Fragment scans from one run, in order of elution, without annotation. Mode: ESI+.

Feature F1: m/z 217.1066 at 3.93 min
mz,Relative intensity
81.071,1
83.050,15
83.087,3
85.066,4
87.045,4
89.024,3
89.061,6
95.087,1
101.060,14
111.044,55
111.081,1
112.049,4
113.061,1
126.129,4
127.075,7
129.055,20
135.118,4
147.066,1
153.129,1
155.070,100
156.074,11
157.027,2
172.135,9
172.954,4
173.081,70
174.073,1
174.087,6
190.954,1
194.942,8
199.096,8
203.145,3
212.955,1
217.106,93

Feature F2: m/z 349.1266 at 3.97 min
mz,Relative intensity
90.978,5
92.935,3
155.072,5
173.071,15
232.930,4
245.766,3
282.909,4
304.991,4
305.876,4
349.127,100

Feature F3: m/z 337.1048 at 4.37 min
mz,Relative intensity
80.949,7
87.925,7
101.949,6
120.087,7
161.070,9
189.098,6
261.073,8
293.140,25
315.892,9
337.103,100

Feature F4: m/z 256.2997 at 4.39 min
mz,Relative intensity
81.071,3
84.960,33
89.061,6
97.103,5
99.082,4
123.118,4
128.145,6
140.068,100
141.072,4
144.176,22
158.930,19
176.927,7
176.941,28
188.092,31
194.136,4
204.936,25
212.237,31
214.920,5
222.946,8
232.928,51
250.939,48

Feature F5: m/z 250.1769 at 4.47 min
mz,Relative intensity
84.961,2
87.045,4
109.937,2
110.972,2
133.971,3
149.072,3
155.073,3
173.083,3
175.052,9
182.002,2
182.019,2
193.063,8
203.941,3
217.108,3
226.957,4
228.916,3
229.078,3
250.177,100

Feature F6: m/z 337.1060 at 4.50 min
mz,Relative intensity
147.943,7
291.160,10
293.141,23
337.103,100

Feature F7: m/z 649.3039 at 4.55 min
mz,Relative intensity
75.059,4
83.050,4
101.060,4
111.045,8
145.037,4
155.070,100
156.076,8
173.083,20
217.111,28
487.044,4
560.909,4
638.028,4

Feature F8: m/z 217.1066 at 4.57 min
mz,Relative intensity
81.071,2
83.050,17
83.087,4
84.961,2
85.066,4
87.045,4
89.025,4
89.060,9
95.050,1
99.082,1
101.060,11
111.044,50
111.081,1
112.049,4
113.061,1
126.129,4
127.076,6
129.055,24
130.033,1
130.060,1
141.002,2
147.067,1
155.070,100
156.074,9
157.028,1
172.135,8
172.942,1
172.954,4
173.081,68
174.084,8
190.953,1
194.945,3
199.096,8
200.102,1
203.145,1
217.106,95

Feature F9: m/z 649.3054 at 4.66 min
mz,Relative intensity
83.050,4
111.045,9
155.070,100
156.075,5
166.874,4
173.083,21
176.856,4
217.110,28
433.215,5

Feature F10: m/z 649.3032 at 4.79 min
mz,Relative intensity
83.051,5
111.045,7
129.056,5
133.138,4
136.178,5
155.073,100
156.075,6
173.083,15
217.110,27
261.136,5
487.749,5

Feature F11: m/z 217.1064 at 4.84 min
mz,Relative intensity
81.071,1
83.050,14
83.087,3
84.961,1
85.066,4
87.045,4
89.025,4
89.060,5
95.050,1
101.061,10
111.044,49
112.049,4
126.129,2
127.077,5
129.055,18
130.034,1
130.059,1
137.061,2
155.070,100
156.073,10
157.028,1
172.136,10
172.955,4
173.081,67
174.085,9
190.967,1
194.946,2
199.097,8
217.106,94

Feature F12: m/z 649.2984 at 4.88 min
mz,Relative intensity
83.050,3
111.046,16
125.152,3
155.070,100
156.075,6
173.083,20
217.107,31
240.261,3
257.915,4
433.212,4

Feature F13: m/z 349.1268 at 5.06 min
mz,Relative intensity
90.978,20
111.045,6
155.072,17
173.070,5
173.083,5
349.126,100

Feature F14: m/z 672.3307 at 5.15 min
mz,Relative intensity
268.096,100
269.100,18
270.105,1
286.077,3
286.107,53
287.110,10
314.104,2
314.138,41
315.141,9
336.125,2

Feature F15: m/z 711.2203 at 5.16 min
mz,Relative intensity
298.074,2
316.085,17
317.088,3
328.085,3
334.095,7
335.099,1
342.064,1
346.096,4
360.075,3
370.059,6
371.063,1
388.068,3
398.090,100
399.094,24
400.095,2
416.101,37
417.104,9
711.218,2

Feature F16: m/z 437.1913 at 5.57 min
mz,Relative intensity
140.069,7
149.025,5
155.071,8
200.240,16
210.241,4
270.320,23
354.236,4
437.191,100

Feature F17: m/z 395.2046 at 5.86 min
mz,Relative intensity
96.039,3
117.093,3
171.124,4
174.119,4
215.781,3
281.215,6
303.197,7
349.198,69
350.208,19
375.169,3
379.315,5
395.202,100

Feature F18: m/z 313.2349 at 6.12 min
mz,Relative intensity
84.961,3
88.113,1
89.061,4
103.077,4
105.034,1
109.102,2
122.061,1
123.117,1
133.087,1
133.102,1
138.056,1
139.088,5
149.060,9
200.238,3
212.110,1
268.069,4
268.096,88
268.299,10
269.100,14
277.219,2
286.107,52
287.112,7
295.230,1
297.193,4
308.902,1
313.234,100

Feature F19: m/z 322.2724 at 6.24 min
mz,Relative intensity
82.875,2
84.961,2
85.066,2
93.071,2
95.087,2
101.061,3
107.087,3
109.102,2
111.044,16
112.120,2
129.056,4
133.103,2
155.072,30
156.074,2
173.081,36
199.098,4
201.167,2
206.930,3
217.110,63
218.113,9
224.942,3
245.194,3
261.137,8
277.181,4
282.898,2
286.228,3
303.237,8
304.241,8
322.271,100

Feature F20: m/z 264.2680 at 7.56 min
mz,Relative intensity
79.055,19
81.070,89
83.086,67
85.102,55
93.070,51
95.086,100
96.082,15
97.066,7
97.102,67
107.086,62
109.101,70
110.098,16
111.082,8
111.117,28
121.101,79
123.118,26
124.114,24
125.097,6
131.036,18
135.117,63
137.134,16
138.128,49
149.134,49
151.149,7
152.143,55
163.148,30
166.159,55
167.165,16
177.166,18
180.174,50
181.180,6
191.182,8
194.190,49
208.206,36
222.225,16
247.242,71

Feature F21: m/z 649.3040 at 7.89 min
mz,Relative intensity
111.045,12
140.070,3
155.070,100
156.075,5
173.069,5
173.081,22
189.065,3
204.952,3
217.107,25
219.919,3
226.104,3
371.117,3
649.301,18

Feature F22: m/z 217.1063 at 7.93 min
mz,Relative intensity
80.949,4
81.071,5
82.946,1
83.050,13
83.087,2
85.066,5
87.045,7
89.024,2
89.061,5
90.978,2
101.060,14
111.044,51
111.082,1
112.049,2
113.061,2
126.129,6
127.077,7
129.055,22
137.061,2
147.067,2
153.939,2
155.070,100
156.074,8
172.135,22
173.081,69
174.084,9
184.161,1
199.099,7
217.106,87

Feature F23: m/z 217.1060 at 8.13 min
mz,Relative intensity
80.949,5
81.071,2
83.050,12
83.087,2
85.066,2
87.045,2
89.024,2
89.060,8
90.978,1
99.081,2
101.061,12
111.044,50
111.082,2
112.049,2
126.128,8
127.077,5
129.055,22
147.066,2
153.938,2
155.070,97
156.073,10
172.133,21
173.081,73
174.086,6
175.113,1
199.100,6
203.144,1
217.106,100

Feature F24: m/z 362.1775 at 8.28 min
mz,Relative intensity
81.071,2
89.061,3
90.977,9
95.087,2
107.059,2
109.103,2
149.025,8
155.072,2
158.966,2
196.989,2
200.240,5
281.123,1
317.250,2
319.139,2
321.156,6
321.241,4
339.125,4
339.162,100
340.164,37
341.169,6
345.159,2

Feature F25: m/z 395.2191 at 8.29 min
mz,Relative intensity
116.972,28
116.985,20
131.000,20
143.002,14
145.016,20
157.018,13
158.995,25
160.993,8
167.037,10
170.995,9
173.011,51
174.992,66
175.008,15
176.986,16
177.005,41
179.003,12
181.052,14
185.011,17
187.029,19
189.006,69
191.004,24
191.024,18
195.068,15
199.026,15
203.021,26
205.020,8
209.083,17
213.045,9
313.167,27
331.177,100
332.181,20
333.173,33
349.189,85
350.191,17
351.184,27
367.199,23

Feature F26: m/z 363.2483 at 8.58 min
mz,Relative intensity
83.086,1
89.061,3
90.978,1
97.103,1
99.118,3
109.102,2
123.118,2
135.917,1
149.023,100
150.029,10
155.073,1
167.035,2
200.238,9
317.281,11
318.291,5
339.167,2
340.170,8
363.253,2

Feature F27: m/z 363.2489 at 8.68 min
mz,Relative intensity
83.087,1
89.060,2
95.086,2
99.118,3
109.102,2
121.102,2
123.118,2
123.167,1
139.002,7
149.023,100
150.029,8
200.237,14
251.129,10
317.286,4
339.168,8
340.170,9

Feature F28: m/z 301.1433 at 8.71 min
mz,Relative intensity
81.071,100
83.087,83
95.087,58
106.088,37
109.103,83
116.838,37
119.086,46
123.118,82
125.098,46
133.102,54
139.112,57
149.133,56
151.089,59
161.136,44
162.909,85
173.136,62
211.062,39
240.024,48
283.210,50
284.298,53
285.225,81

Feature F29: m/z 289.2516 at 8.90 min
mz,Relative intensity
81.070,49
83.087,21
93.071,16
95.086,50
105.071,17
107.086,33
109.101,59
119.087,24
121.103,30
123.118,38
124.088,20
128.145,21
133.103,9
135.118,29
137.134,18
139.113,23
147.119,23
149.133,31
151.113,17
153.129,10
161.135,22
163.150,19
165.129,10
166.099,18
173.134,17
175.150,17
177.166,18
187.150,21
189.167,21
201.166,19
215.182,22
217.195,37
227.168,23
242.215,22
271.241,100
272.250,22

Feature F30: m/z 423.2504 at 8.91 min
mz,Relative intensity
89.060,21
116.972,30
116.986,22
131.000,26
133.086,16
143.000,18
145.018,22
157.018,14
158.995,27
167.036,16
170.997,14
173.011,54
174.990,81
175.007,13
176.988,19
177.008,49
179.003,11
181.055,19
185.011,24
187.029,24
189.006,90
191.004,26
191.024,27
195.068,18
199.027,18
203.021,36
217.040,11
284.819,13
341.198,33
359.209,100
360.213,26
361.204,26
377.221,57
378.223,17
379.222,13
395.229,22

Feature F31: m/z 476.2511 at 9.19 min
mz,Relative intensity
87.093,8
90.977,5
119.839,4
140.083,4
155.070,36
173.082,7
200.237,74
201.242,19
217.110,6
235.055,36
242.287,6
263.929,5
291.114,46
292.122,7
347.176,100
348.182,26
403.238,40
404.250,17
431.356,19
433.206,30
434.218,7
459.308,7

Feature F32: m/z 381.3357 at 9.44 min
mz,Relative intensity
81.071,4
83.087,4
85.077,3
85.102,3
95.087,6
97.102,4
103.936,3
103.943,2
109.077,3
109.102,6
110.072,4
112.089,3
113.896,3
123.900,3
128.164,3
308.904,3
336.286,3
336.900,5
372.794,3
381.333,100

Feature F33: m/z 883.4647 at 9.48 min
mz,Relative intensity
87.045,5
89.060,12
91.059,2
95.017,8
103.076,100
104.080,6
115.077,1
116.037,2
117.092,2
121.033,1
133.087,8
135.865,1
145.070,2
147.047,9
147.102,21
148.106,1
177.113,2
189.096,2
193.074,2
195.053,2
225.046,6
285.011,2
299.064,3
316.242,1
319.180,1
447.350,2
681.632,2

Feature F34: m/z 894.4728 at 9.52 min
mz,Relative intensity
87.045,3
89.060,12
91.058,5
91.924,2
95.012,2
95.017,7
103.076,100
104.080,5
115.077,2
117.092,2
133.087,3
147.049,10
147.103,23
159.102,1
167.057,2
225.046,6
227.025,2
250.086,2
270.318,6
285.011,2
299.063,3
449.898,2

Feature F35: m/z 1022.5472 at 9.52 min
mz,Relative intensity
87.045,5
89.060,11
91.059,4
95.016,7
103.076,100
104.080,5
117.092,2
121.033,1
133.086,7
145.069,2
147.049,7
147.103,13
167.057,2
171.016,1
189.096,1
195.052,1
225.046,5
227.025,2
237.081,1
285.012,1
299.066,5
447.353,3

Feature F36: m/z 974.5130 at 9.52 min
mz,Relative intensity
87.045,5
89.060,12
91.059,6
91.086,1
95.012,2
95.017,8
103.076,100
104.080,5
115.077,1
133.088,6
145.069,4
147.049,7
147.103,17
160.039,1
167.057,1
169.036,1
177.114,1
189.095,1
191.076,1
195.053,2
223.911,1
225.047,5
238.083,1
253.169,1
285.013,2
299.066,5
359.036,2
431.177,1
447.352,2
495.123,1
652.864,1
810.083,1

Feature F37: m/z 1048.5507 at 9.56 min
mz,Relative intensity
87.046,5
89.060,14
91.059,5
95.017,10
96.882,1
103.076,100
104.080,7
107.053,1
133.087,4
134.939,1
147.048,8
147.101,19
167.057,2
169.037,1
195.054,1
225.046,5
299.064,2
309.282,1
344.979,2
357.015,1
359.032,2
447.351,1
915.677,2

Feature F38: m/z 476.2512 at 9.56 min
mz,Relative intensity
85.077,11
111.046,9
155.072,62
173.083,8
200.237,100
201.244,22
217.110,12
226.142,6
237.071,6
347.181,9
433.207,36
434.214,6
458.875,5

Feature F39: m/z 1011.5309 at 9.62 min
mz,Relative intensity
87.045,3
89.060,12
91.059,4
95.017,7
103.076,100
104.080,7
115.077,1
117.092,2
121.033,1
133.088,5
145.069,1
147.047,7
147.101,19
167.057,2
189.097,1
191.076,2
195.052,1
225.043,5
227.025,3
237.082,3
285.013,1
299.067,4
359.035,2
447.355,3

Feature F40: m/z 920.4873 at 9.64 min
mz,Relative intensity
87.045,5
89.061,11
91.059,4
95.016,7
103.076,100
104.080,5
117.092,1
133.088,6
145.069,2
147.047,8
147.103,19
165.058,1
167.058,2
177.114,1
189.097,1
191.076,2
195.052,3
225.046,6
227.023,2
235.157,1
237.082,2
283.851,1
285.012,4
299.035,1
299.066,6
359.032,1
419.000,1
447.350,2

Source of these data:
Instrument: Q Exactive
Preparation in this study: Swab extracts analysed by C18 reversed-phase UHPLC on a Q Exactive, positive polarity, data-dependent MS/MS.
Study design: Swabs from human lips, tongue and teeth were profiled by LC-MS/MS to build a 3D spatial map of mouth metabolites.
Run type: standard
Method: C18 RP-UHPLC, Q Exactive, positive mode
Project: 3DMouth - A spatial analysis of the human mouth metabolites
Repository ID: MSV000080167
